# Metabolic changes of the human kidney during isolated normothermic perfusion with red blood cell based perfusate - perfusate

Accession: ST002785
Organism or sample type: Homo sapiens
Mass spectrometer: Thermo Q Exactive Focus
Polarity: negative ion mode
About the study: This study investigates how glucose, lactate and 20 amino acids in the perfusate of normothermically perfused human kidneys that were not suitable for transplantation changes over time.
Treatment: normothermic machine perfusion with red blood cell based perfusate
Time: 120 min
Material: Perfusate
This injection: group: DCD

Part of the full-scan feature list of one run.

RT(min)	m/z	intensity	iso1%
12.60	342.894	8.0e4	-
12.60	366.946	6.6e4	-
12.60	706.836	6.3e4	-
12.60	336.889	5.3e4	-
12.60	118.969	5.2e4	-
12.60	305.164	5.1e4	-
12.60	592.108	4.0e4	-
12.61	115.076	7.9e4	-
12.61	97.026	7.6e4	-
12.61	354.924	4.6e4	-
12.62	114.934	2.0e5	-
12.62	127.996	7.5e4	-
12.62	332.909	5.2e4	-
12.62	475.920	4.0e4	-
12.62	511.107	7.6e4	-
12.62	386.942	5.3e4	-
12.62	471.033	5.2e4	-
12.62	254.897	4.6e4	-
12.63	566.026	1.6e5	-
12.63	157.087	1.2e5	-
12.63	147.946	7.3e4	-
12.63	393.917	5.5e4	-
12.63	436.927	5.2e4	-
12.63	305.875	8.7e4	-
12.63	134.973	7.5e4	-
12.63	222.931	7.2e4	-
12.63	658.773	7.1e4	-
12.63	181.072	6.9e4	-
12.63	392.041	4.6e4	-
12.64	166.993	2.6e5	-
12.64	347.019	8.9e4	-
12.64	119.000	5.8e4	-
12.64	500.874	5.3e4	-
12.64	266.962	4.4e4	-
12.64	115.007	2.6e5	-
12.64	330.999	1.6e5	-
12.64	368.910	8.2e4	-
12.64	392.937	8.1e4	-
12.64	224.096	5.6e4	-
12.64	74.033	4.9e4	-
